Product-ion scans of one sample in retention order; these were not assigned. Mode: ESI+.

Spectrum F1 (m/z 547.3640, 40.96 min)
199.125, 676 / 227.226, 723 / 489.358, 193 / 490.546, 69 / 516.533, 116 / 529.661, 140 / 530.600, 368 / 531.501, 999

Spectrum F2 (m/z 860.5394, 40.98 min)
504.248, 164 / 523.232, 129 / 524.293, 238 / 576.470, 108 / 643.712, 104 / 675.590, 999 / 694.611, 175 / 743.754, 100 / 773.661, 677 / 774.673, 109 / 779.788, 100 / 786.297, 136 / 800.779, 258 / 801.634, 942 / 825.660, 250 / 842.725, 964 / 843.735, 798 / 852.419, 200

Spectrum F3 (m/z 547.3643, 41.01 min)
237.231, 57 / 265.252, 52 / 311.325, 43 / 459.516, 76 / 473.479, 111 / 487.355, 140 / 489.416, 93 / 490.470, 120 / 491.395, 166 / 501.585, 121 / 511.529, 113 / 515.545, 85 / 528.742, 152 / 529.518, 999 / 530.419, 553

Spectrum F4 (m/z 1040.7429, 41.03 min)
227.150, 526 / 255.194, 999 / 1023.742, 280

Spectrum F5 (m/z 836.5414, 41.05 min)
227.207, 207 / 283.277, 108 / 309.284, 88 / 355.163, 47 / 435.486, 48 / 629.580, 83 / 635.181, 53 / 651.648, 999 / 653.691, 49 / 696.567, 58 / 748.537, 99 / 749.652, 435 / 776.763, 68 / 777.674, 390 / 818.560, 159 / 819.630, 217

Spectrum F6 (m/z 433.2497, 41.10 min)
320.948, 142 / 322.941, 102 / 377.240, 999 / 415.360, 97

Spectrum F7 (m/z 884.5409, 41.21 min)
227.278, 133 / 480.521, 92 / 522.398, 138 / 602.412, 134 / 771.433, 112 / 772.665, 94 / 780.793, 103 / 783.713, 89 / 797.643, 999 / 799.723, 371 / 812.256, 89 / 821.257, 160 / 824.648, 172 / 825.652, 89 / 826.694, 113 / 852.830, 164 / 866.726, 570 / 867.734, 435

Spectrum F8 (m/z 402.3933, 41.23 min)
71.069, 76 / 85.075, 122 / 97.124, 113 / 99.001, 102 / 115.032, 999 / 123.133, 65 / 127.106, 53 / 133.072, 51 / 141.087, 56 / 191.079, 65 / 283.288, 70 / 284.329, 43 / 314.335, 46 / 318.355, 48 / 347.273, 46 / 367.273, 122 / 384.303, 301 / 385.318, 325

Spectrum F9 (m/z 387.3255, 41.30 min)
173.106, 71 / 201.117, 999 / 219.076, 75 / 352.358, 67 / 369.359, 96 / 370.364, 342

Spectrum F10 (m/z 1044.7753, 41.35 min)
227.200, 936 / 255.231, 999

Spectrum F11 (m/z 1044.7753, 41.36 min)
227.170, 410 / 255.218, 999 / 256.110, 54 / 299.308, 46 / 359.332, 40 / 387.359, 82 / 1027.930, 193

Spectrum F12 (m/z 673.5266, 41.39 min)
184.056, 999 / 185.030, 196 / 562.516, 41 / 614.591, 42 / 656.588, 238 / 657.568, 62

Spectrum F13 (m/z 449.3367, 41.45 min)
337.412, 44 / 389.412, 64 / 391.394, 64 / 392.471, 51 / 393.356, 72 / 413.437, 91 / 417.464, 66 / 419.468, 133 / 421.291, 52 / 431.397, 999 / 432.345, 51

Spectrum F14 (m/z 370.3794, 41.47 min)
118.085, 75 / 227.155, 84 / 237.837, 106 / 238.958, 84 / 286.305, 100 / 295.727, 105 / 312.265, 107 / 314.377, 615 / 324.400, 434 / 325.393, 350 / 326.349, 340 / 328.321, 160 / 334.416, 137 / 335.296, 111 / 338.383, 150 / 339.312, 119 / 340.403, 339 / 353.382, 999

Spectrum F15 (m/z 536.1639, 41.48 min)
149.045, 626 / 167.055, 179 / 221.084, 114 / 223.063, 88 / 225.042, 78 / 239.094, 70 / 281.051, 576 / 299.061, 999 / 326.965, 72 / 341.017, 69 / 344.975, 313 / 359.028, 142 / 415.036, 191

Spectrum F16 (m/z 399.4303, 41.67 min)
98.984, 62 / 101.059, 104 / 101.096, 83 / 111.044, 312 / 129.054, 198 / 143.010, 112 / 199.072, 602 / 213.054, 95 / 231.173, 204 / 267.120, 75 / 273.219, 58 / 299.162, 109 / 338.377, 87 / 339.379, 94 / 353.363, 77 / 369.392, 105 / 381.318, 68 / 381.390, 999

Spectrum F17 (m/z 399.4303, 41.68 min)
128.995, 81 / 199.150, 128 / 231.208, 289 / 255.208, 597 / 273.288, 262 / 299.192, 999 / 300.194, 41 / 311.299, 60 / 341.251, 50 / 343.365, 51 / 369.451, 81 / 381.404, 900 / 382.472, 79

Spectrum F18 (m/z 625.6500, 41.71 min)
312.377, 525 / 313.382, 999 / 314.367, 599 / 607.529, 44

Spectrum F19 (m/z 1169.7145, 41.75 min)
677.561, 568 / 807.640, 868 / 834.673, 841 / 983.657, 432 / 999.826, 698 / 1010.822, 460 / 1051.859, 497 / 1076.470, 991 / 1082.925, 975 / 1085.001, 418 / 1089.157, 594 / 1106.923, 999 / 1109.854, 653 / 1133.786, 584 / 1134.521, 417 / 1136.801, 568 / 1150.621, 541 / 1151.770, 745

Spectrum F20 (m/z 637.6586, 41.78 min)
163.075, 530 / 184.073, 52 / 307.108, 41 / 337.022, 56 / 363.170, 144 / 393.087, 152 / 469.113, 56 / 513.444, 94 / 525.182, 328 / 581.241, 999

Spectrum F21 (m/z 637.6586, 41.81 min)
312.304, 241 / 326.328, 999 / 581.347, 316 / 619.531, 51

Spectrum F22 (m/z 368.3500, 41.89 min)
305.328, 54 / 323.336, 814 / 340.370, 999 / 350.358, 106

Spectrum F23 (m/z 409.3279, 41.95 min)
123.078, 49 / 151.132, 72 / 165.081, 47 / 349.388, 67 / 351.391, 41 / 373.399, 127 / 391.391, 999

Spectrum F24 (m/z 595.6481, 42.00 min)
313.330, 115 / 349.407, 109 / 351.316, 100 / 467.463, 115 / 507.475, 171 / 510.680, 175 / 511.339, 147 / 521.291, 225 / 535.523, 340 / 536.626, 126 / 537.585, 270 / 539.319, 999 / 540.344, 301 / 559.671, 111 / 560.556, 140 / 577.562, 897 / 578.505, 520 / 579.569, 111

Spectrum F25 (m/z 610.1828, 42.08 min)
149.044, 169 / 167.055, 48 / 221.084, 257 / 239.094, 146 / 281.050, 133 / 285.009, 279 / 299.061, 217 / 344.975, 52 / 355.069, 999 / 400.984, 101 / 415.035, 97 / 418.994, 72

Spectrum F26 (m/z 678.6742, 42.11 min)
121.065, 43 / 133.086, 252 / 177.112, 52 / 184.073, 999 / 247.206, 113 / 291.231, 161 / 323.262, 41

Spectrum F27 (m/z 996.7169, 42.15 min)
227.118, 626 / 255.195, 999 / 559.485, 43 / 622.255, 338 / 979.173, 75 / 979.823, 223

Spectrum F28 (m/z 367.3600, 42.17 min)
109.090, 47 / 227.235, 42 / 255.271, 53 / 269.266, 46 / 283.330, 74 / 307.250, 44 / 309.387, 54 / 311.325, 130 / 321.358, 69 / 331.376, 190 / 335.379, 48 / 349.381, 999 / 350.318, 90

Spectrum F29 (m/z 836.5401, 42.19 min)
184.064, 44 / 207.980, 57 / 227.221, 83 / 357.129, 56 / 629.725, 81 / 651.604, 999 / 738.647, 64 / 748.608, 79 / 749.630, 408 / 776.768, 61 / 777.811, 163 / 792.535, 43 / 804.685, 42 / 818.729, 160 / 819.435, 84

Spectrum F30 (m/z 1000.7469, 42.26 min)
227.126, 625 / 255.199, 999 / 299.238, 48 / 359.317, 50 / 387.297, 56 / 915.681, 48 / 982.931, 42 / 983.874, 114

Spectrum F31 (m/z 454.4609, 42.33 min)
268.278, 53 / 394.486, 86 / 395.407, 102 / 418.358, 43 / 436.442, 409 / 437.394, 999

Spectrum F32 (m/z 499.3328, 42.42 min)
331.145, 100 / 387.207, 514 / 443.269, 999

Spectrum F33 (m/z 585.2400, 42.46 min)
211.171, 192 / 340.050, 197 / 566.503, 95 / 567.711, 451 / 568.351, 999

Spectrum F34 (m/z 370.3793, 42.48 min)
342.372, 43 / 352.357, 999

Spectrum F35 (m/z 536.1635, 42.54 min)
149.044, 504 / 167.055, 147 / 221.083, 99 / 223.063, 104 / 239.094, 72 / 281.050, 615 / 299.061, 999 / 326.965, 43 / 341.017, 77 / 344.975, 187 / 359.027, 151 / 415.035, 468

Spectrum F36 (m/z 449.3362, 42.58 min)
123.139, 45 / 165.149, 180 / 183.131, 135 / 351.407, 45 / 389.425, 44 / 391.461, 83 / 393.368, 65 / 403.483, 52 / 413.477, 116 / 419.499, 50 / 430.825, 59 / 431.468, 999 / 432.502, 83 / 433.297, 54

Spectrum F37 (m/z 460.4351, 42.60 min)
109.070, 44 / 112.991, 198 / 130.993, 999 / 137.089, 53 / 149.109, 46 / 339.415, 45 / 377.433, 48 / 383.407, 72 / 402.335, 66 / 403.269, 66 / 404.369, 140 / 415.269, 55 / 425.252, 94 / 442.342, 466 / 443.375, 309

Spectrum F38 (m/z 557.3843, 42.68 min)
309.241, 68 / 325.313, 44 / 371.235, 139 / 445.397, 108 / 465.554, 43 / 469.476, 61 / 471.555, 48 / 481.359, 64 / 483.310, 79 / 497.174, 84 / 499.467, 158 / 501.400, 999 / 513.534, 62 / 521.311, 60 / 538.658, 366 / 539.551, 984 / 540.576, 343 / 549.110, 163

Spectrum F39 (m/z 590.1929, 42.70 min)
449.373, 53 / 505.282, 87 / 527.575, 48 / 530.496, 107 / 531.635, 101 / 532.379, 59 / 546.523, 51 / 553.513, 41 / 571.525, 299 / 572.671, 574 / 573.495, 999

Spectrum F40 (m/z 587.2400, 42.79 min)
211.169, 180 / 342.075, 100 / 527.519, 73 / 529.568, 44 / 568.652, 126 / 569.617, 406 / 570.276, 999

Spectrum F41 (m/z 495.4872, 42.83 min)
267.233, 51 / 308.214, 60 / 325.356, 46 / 337.175, 62 / 365.175, 46 / 369.304, 40 / 407.486, 88 / 411.307, 42 / 435.447, 261 / 436.304, 89 / 437.374, 126 / 439.186, 228 / 440.233, 57 / 449.467, 67 / 459.484, 84 / 463.425, 80 / 477.400, 999 / 478.493, 410

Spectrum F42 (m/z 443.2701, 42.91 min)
358.308, 46 / 387.229, 999 / 388.139, 46 / 425.398, 114

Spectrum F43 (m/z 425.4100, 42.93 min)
141.088, 48 / 271.305, 41 / 281.338, 50 / 309.332, 75 / 323.355, 55 / 325.269, 48 / 327.369, 52 / 337.238, 55 / 351.385, 116 / 366.369, 175 / 367.361, 137 / 369.267, 166 / 379.466, 98 / 381.210, 54 / 383.410, 94 / 389.481, 127 / 407.452, 999 / 408.459, 287

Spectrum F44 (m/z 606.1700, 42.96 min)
265.303, 441 / 266.296, 116 / 267.242, 130 / 321.317, 107 / 521.208, 96 / 529.506, 72 / 531.609, 89 / 532.613, 134 / 545.644, 79 / 546.458, 342 / 547.645, 125 / 548.653, 83 / 549.601, 97 / 560.560, 86 / 573.557, 72 / 587.581, 713 / 588.542, 999 / 589.473, 119

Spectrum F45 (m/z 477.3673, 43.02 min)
209.226, 47 / 349.360, 54 / 357.345, 51 / 403.436, 80 / 416.424, 50 / 417.406, 148 / 419.402, 113 / 420.706, 48 / 431.384, 64 / 441.434, 139 / 445.436, 85 / 459.497, 999 / 460.375, 349

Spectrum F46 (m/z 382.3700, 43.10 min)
323.343, 133 / 354.405, 999 / 364.396, 126

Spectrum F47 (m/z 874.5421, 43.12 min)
311.324, 53 / 689.718, 999 / 787.497, 212 / 789.772, 58 / 815.788, 78 / 856.199, 42 / 856.903, 86 / 857.739, 91 / 866.289, 60

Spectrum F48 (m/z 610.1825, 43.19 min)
149.044, 199 / 167.055, 58 / 221.084, 282 / 239.094, 180 / 266.998, 53 / 281.050, 147 / 285.009, 364 / 299.061, 247 / 344.975, 66 / 355.069, 999 / 400.984, 121 / 415.035, 103 / 418.994, 85

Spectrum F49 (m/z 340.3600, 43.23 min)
74.094, 53 / 123.122, 70 / 125.124, 71 / 181.121, 67 / 250.074, 57 / 251.203, 40 / 267.274, 66 / 268.327, 102 / 280.339, 808 / 281.182, 165 / 294.353, 55 / 297.346, 115 / 306.006, 47 / 312.323, 102 / 322.315, 999 / 325.227, 85

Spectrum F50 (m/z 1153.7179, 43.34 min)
504.715, 295 / 522.707, 387 / 684.034, 540 / 727.529, 437 / 738.543, 494 / 819.594, 476 / 844.832, 300 / 845.825, 629 / 846.574, 949 / 870.243, 363 / 901.513, 593 / 935.778, 305 / 1003.634, 349 / 1063.587, 260 / 1080.661, 640 / 1124.769, 999 / 1125.974, 512 / 1136.341, 462

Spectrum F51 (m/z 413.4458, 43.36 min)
245.261, 86 / 255.248, 134 / 267.282, 74 / 269.199, 211 / 273.219, 71 / 301.187, 364 / 302.211, 83 / 325.232, 56 / 326.214, 76 / 339.254, 95 / 343.337, 73 / 353.368, 221 / 355.329, 60 / 357.329, 137 / 377.374, 73 / 381.322, 73 / 395.383, 999 / 396.457, 182

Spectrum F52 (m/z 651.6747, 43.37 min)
94.882, 65 / 95.085, 85 / 184.073, 761 / 185.077, 206 / 266.214, 58 / 312.113, 61 / 326.340, 574 / 327.344, 62 / 389.148, 117 / 393.367, 64 / 445.211, 175 / 483.189, 291 / 539.253, 999 / 552.341, 70 / 567.442, 62 / 595.314, 301 / 626.752, 59 / 646.942, 62

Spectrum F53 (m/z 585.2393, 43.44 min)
211.143, 170 / 340.016, 147 / 566.694, 75 / 568.135, 999

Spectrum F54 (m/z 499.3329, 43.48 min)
331.145, 117 / 387.207, 584 / 443.270, 999

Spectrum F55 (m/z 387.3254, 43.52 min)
173.120, 103 / 201.137, 999 / 217.172, 49 / 219.135, 111 / 243.192, 99 / 331.206, 65 / 352.422, 131 / 369.387, 110 / 370.375, 271

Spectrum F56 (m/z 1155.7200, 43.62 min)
522.640, 225 / 599.731, 200 / 636.806, 258 / 749.598, 215 / 785.459, 289 / 833.636, 234 / 851.745, 539 / 871.920, 287 / 897.630, 789 / 972.453, 234 / 1023.857, 328 / 1058.884, 318 / 1068.837, 719 / 1090.373, 253 / 1112.096, 281 / 1112.795, 999 / 1126.026, 320 / 1137.931, 402

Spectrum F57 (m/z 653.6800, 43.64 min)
255.279, 48 / 327.406, 999 / 328.393, 485 / 329.212, 42 / 635.533, 51

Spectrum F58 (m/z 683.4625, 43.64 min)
146.981, 84 / 252.268, 114 / 253.271, 41 / 264.268, 999 / 265.271, 456 / 282.278, 94 / 500.442, 500 / 552.605, 47 / 624.434, 237

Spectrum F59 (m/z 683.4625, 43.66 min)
264.263, 736 / 265.259, 239 / 502.569, 936 / 503.579, 464 / 504.588, 165 / 505.591, 64 / 520.613, 282 / 521.623, 139 / 624.487, 999 / 666.174, 404

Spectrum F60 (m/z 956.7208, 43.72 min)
227.157, 663 / 255.178, 999 / 359.283, 63 / 387.347, 54 / 939.844, 123

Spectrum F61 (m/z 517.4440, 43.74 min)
363.330, 136 / 405.352, 999 / 445.457, 42 / 499.554, 44 / 502.464, 125

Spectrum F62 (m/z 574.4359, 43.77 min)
308.318, 185 / 337.352, 172 / 339.398, 187 / 461.526, 115 / 487.389, 539 / 490.463, 98 / 514.205, 123 / 515.533, 170 / 516.505, 274 / 517.514, 148 / 518.562, 132 / 537.758, 184 / 538.841, 221 / 539.569, 187 / 542.562, 343 / 555.647, 418 / 556.509, 999 / 557.387, 469

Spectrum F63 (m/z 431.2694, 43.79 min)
319.008, 54 / 320.992, 102 / 375.297, 999 / 413.375, 64

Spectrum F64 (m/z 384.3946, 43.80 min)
117.916, 48 / 235.098, 55 / 310.310, 200 / 323.330, 999 / 326.339, 129 / 366.372, 401

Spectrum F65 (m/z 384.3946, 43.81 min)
310.339, 239 / 323.309, 911 / 324.288, 55 / 325.175, 44 / 356.328, 71 / 366.383, 999 / 367.400, 387

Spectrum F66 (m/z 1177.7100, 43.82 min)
884.605, 155 / 885.607, 439 / 886.610, 999 / 1133.716, 114 / 1177.706, 86

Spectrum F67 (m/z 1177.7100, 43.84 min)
884.776, 154 / 885.766, 400 / 886.736, 999 / 1159.870, 55

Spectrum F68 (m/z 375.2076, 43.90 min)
319.194, 999 / 357.391, 72

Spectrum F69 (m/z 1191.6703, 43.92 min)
170.996, 56 / 261.027, 999 / 279.038, 338 / 321.049, 149 / 380.246, 148 / 542.298, 639 / 884.604, 772 / 900.578, 910 / 1147.693, 133 / 1191.677, 161

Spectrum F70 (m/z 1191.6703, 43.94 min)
542.375, 162 / 780.599, 55 / 884.750, 409 / 900.714, 999 / 1173.917, 107

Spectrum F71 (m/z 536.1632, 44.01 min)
104.107, 56 / 149.044, 608 / 167.055, 177 / 184.073, 43 / 221.083, 108 / 223.063, 89 / 225.042, 77 / 239.094, 79 / 281.050, 562 / 299.061, 999 / 326.964, 71 / 341.017, 64 / 344.975, 299 / 359.027, 140 / 415.035, 189

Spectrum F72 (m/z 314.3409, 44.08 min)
296.339, 999 / 297.240, 41

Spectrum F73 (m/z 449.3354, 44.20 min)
389.460, 56 / 391.477, 115 / 393.375, 121 / 413.477, 127 / 417.357, 44 / 419.430, 42 / 431.411, 999 / 432.295, 71 / 433.243, 55

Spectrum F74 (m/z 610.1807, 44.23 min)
149.044, 180 / 167.055, 52 / 221.083, 277 / 239.094, 168 / 281.050, 129 / 285.009, 314 / 299.061, 215 / 344.975, 52 / 355.069, 999 / 400.984, 113 / 415.035, 94 / 418.994, 76

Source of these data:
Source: Homo sapiens
Instrument: LTQ Orbitrap Velos
Preparation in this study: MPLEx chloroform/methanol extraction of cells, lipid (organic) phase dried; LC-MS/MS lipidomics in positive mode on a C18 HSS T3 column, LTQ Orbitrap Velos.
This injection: method: lipidomics LC-MS/MS, HSST3 column, positive mode; material: primary lung fibroblasts; time: 24 h; treatment: icMERS-CoV infection
Study: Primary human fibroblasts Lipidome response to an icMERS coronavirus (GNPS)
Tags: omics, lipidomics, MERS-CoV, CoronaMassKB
